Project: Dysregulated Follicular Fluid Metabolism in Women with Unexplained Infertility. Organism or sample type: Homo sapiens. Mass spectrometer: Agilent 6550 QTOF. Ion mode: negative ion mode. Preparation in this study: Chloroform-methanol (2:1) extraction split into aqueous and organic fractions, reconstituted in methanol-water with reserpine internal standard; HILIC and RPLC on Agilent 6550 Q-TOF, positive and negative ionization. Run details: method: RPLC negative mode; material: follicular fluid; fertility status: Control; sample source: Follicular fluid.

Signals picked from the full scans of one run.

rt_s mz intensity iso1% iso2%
216 334.9914 3.6e2 - -
217 159.8548 6.1e2 - -
217 160.9120 5.4e2 - -
217 252.9383 4.5e2 - -
217 204.8211 3.6e2 - -
217 261.8035 3.0e2 - -
218 220.8382 7.2e2 - -
218 170.9835 5.7e2 - -
218 131.8863 5.0e2 - -
219 154.9443 9.5e2 - -
219 232.9249 7.4e2 - -
219 242.9808 7.1e2 - -
219 210.8938 6.6e2 - -
219 194.9253 3.8e2 - -
219 276.9856 3.3e2 - -
219 236.9858 3.3e2 - -
220 210.8364 5.0e2 - -
220 173.8378 4.7e2 - -
220 268.9063 4.6e2 - -
220 154.9880 4.6e2 - -
221 141.8825 9.8e2 - -
221 135.8919 5.9e2 - -
221 208.8952 4.1e2 - -
222 186.0499 1.9e3 - -
222 172.9216 1.0e3 - -
222 192.8826 5.3e2 - -
222 194.9020 4.1e2 - -
223 202.8230 4.9e2 - -
223 272.8994 4.2e2 - -
223 214.9196 4.0e2 - -
225 117.9239 7.6e2 - -
225 186.8693 6.4e2 - -
226 295.0436 1.1e3 - -
226 204.9848 8.3e2 - -
226 166.9193 7.9e2 - -
226 192.9272 5.4e2 - -
226 258.9959 4.8e2 - -
227 242.9775 8.1e2 - -
227 270.9012 6.6e2 - -
227 159.8449 6.6e2 - -
227 178.9881 4.0e2 - -
227 306.9931 3.6e2 - -
228 228.9839 5.6e2 - -
228 300.9836 4.4e2 - -
228 232.9820 4.1e2 - -
228 167.0152 3.1e2 - -
229 234.9268 8.5e2 - -
229 162.9951 6.5e2 - -
229 136.8609 5.9e2 - -
229 224.9912 4.9e2 - -
229 290.9980 3.5e2 - -
230 266.7944 6.2e2 - -
230 303.0465 4.4e2 - -
230 146.9834 3.6e2 - -
230 142.9893 3.5e2 - -
230 281.0991 3.1e2 - -
231 134.8631 1.1e3 - -
231 262.7783 9.2e2 - -
231 112.9017 6.0e2 - -
231 218.9824 5.9e2 - -
231 210.9456 4.7e2 - -
231 246.0913 4.5e2 - -
232 280.9788 6.3e2 - -
232 254.9346 5.8e2 - -
232 208.8981 5.6e2 - -
232 250.9876 5.3e2 - -
232 373.0040 5.1e2 - -
232 276.9869 4.7e2 - -
232 258.9904 4.4e2 - -
232 121.0249 4.2e2 - -
232 210.9266 4.1e2 - -
232 238.8888 2.6e2 - -
233 161.8367 1.5e3 - -
233 129.8892 5.1e2 - -
234 126.8995 3.9e2 - -
234 213.0113 3.8e2 - -
235 263.8408 7.2e2 - -
235 317.8244 3.7e2 - -
235 356.9768 3.2e2 - -
235 203.0762 3.2e2 - -
237 230.9829 7.0e2 - -
237 232.9212 5.3e2 - -
237 306.9975 2.6e2 - -
239 198.8019 3.6e3 - -
239 186.9931 4.5e2 - -
239 148.9461 4.4e2 - -
239 279.8507 4.1e2 - -
239 215.8633 3.7e2 - -
240 134.8850 2.3e3 - -
240 374.0276 5.9e2 - -
240 296.9007 3.5e2 - -
241 234.9215 6.9e2 - -
241 264.7743 5.5e2 - -
241 220.9794 4.9e2 - -
241 316.9787 4.2e2 - -
241 210.8365 3.6e2 - -
242 226.9885 7.3e2 - -
242 362.9871 4.9e2 - -
242 375.0867 4.8e2 - -
242 330.8626 4.0e2 - -
243 220.8407 1.0e3 - -
243 166.9854 4.5e2 - -
243 196.9806 4.2e2 - -
243 360.9978 4.0e2 - -
243 228.9571 3.9e2 - -
243 342.9880 3.3e2 - -
243 301.8216 3.3e2 - -
243 593.1420 2.7e2 - -
244 165.8342 7.1e2 - -
244 300.9881 5.7e2 - -
244 152.9745 5.1e2 - -
244 372.9956 4.2e2 - -
245 143.8832 8.6e2 - -
245 258.9156 7.0e2 - -
245 356.9885 5.4e2 - -
245 167.0163 4.7e2 - -
245 355.0048 4.2e2 - -
245 171.0978 4.1e2 - -
246 196.8049 3.3e3 - -
246 304.9819 6.2e2 - -
246 352.9962 5.1e2 - -
246 246.9219 4.7e2 - -
246 238.9889 4.5e2 - -
246 144.0426 2.9e2 - -
246 365.1917 2.8e2 - -
248 286.9843 7.7e2 - -
248 390.9954 5.1e2 - -
248 195.0933 4.1e2 - -
248 210.9952 3.5e2 - -
250 217.8446 9.2e2 - -
250 154.9422 7.9e2 - -
250 230.9487 5.6e2 - -
250 416.9824 4.3e2 - -
250 450.9969 3.2e2 - -
251 258.9127 7.5e2 - -
251 340.9912 6.1e2 - -
251 244.9783 5.2e2 - -
251 290.9889 4.7e2 - -
251 232.9762 4.4e2 - -
251 246.9906 4.3e2 - -
252 334.9913 5.3e2 - -
252 276.9881 4.8e2 - -
252 142.9449 4.7e2 - -
252 152.9917 4.6e2 - -
252 289.0013 4.5e2 - -
252 310.9874 4.4e2 - -
252 256.9473 3.7e2 - -
253 174.9510 1.4e3 - -
253 248.9918 9.0e2 - -
253 166.9195 8.9e2 - -
253 261.8077 6.3e2 - -
253 256.9834 5.8e2 - -
253 267.8405 5.0e2 - -
253 374.9835 4.3e2 - -
253 175.8337 3.8e2 - -
253 129.8895 3.4e2 - -
254 125.8688 8.5e2 - -
254 140.9135 7.0e2 - -
254 178.9871 5.6e2 - -
254 274.9864 5.0e2 - -
255 212.9924 4.7e2 - -
255 303.0464 4.7e2 - -
255 236.8932 2.8e2 - -
256 180.9828 9.8e2 - -
256 340.9870 6.1e2 - -
256 282.9949 5.4e2 - -
256 270.7913 5.1e2 - -
256 181.8938 4.8e2 - -
256 176.9938 4.7e2 - -
256 483.9801 3.3e2 - -
256 148.9461 2.9e2 - -
259 174.8327 3.8e3 15 40
259 172.8345 3.2e3 - -
259 157.8571 1.3e3 - -
259 432.0406 1.1e3 - -
259 426.0217 9.8e2 - -
259 154.9543 5.9e2 - -
259 246.9937 5.6e2 - -
259 336.9825 5.4e2 - -
259 204.8202 5.3e2 - -
259 278.9358 4.7e2 - -
259 330.9844 4.4e2 - -
259 400.9924 4.4e2 - -
259 238.0881 4.2e2 - -
259 386.9859 3.6e2 - -
261 222.8387 9.9e2 - -
261 434.0381 7.3e2 - -
261 428.0208 5.9e2 - -
261 215.1242 4.8e2 - -
261 315.8288 4.4e2 - -
261 131.8862 3.7e2 - -
261 332.9890 3.7e2 - -
262 288.0940 6.6e2 - -
262 218.9230 5.8e2 - -
262 390.9879 5.3e2 - -
262 320.9810 5.1e2 - -
262 208.8988 5.0e2 - -
262 152.9763 4.8e2 - -
262 491.9982 3.9e2 - -
263 185.1133 8.6e2 - -
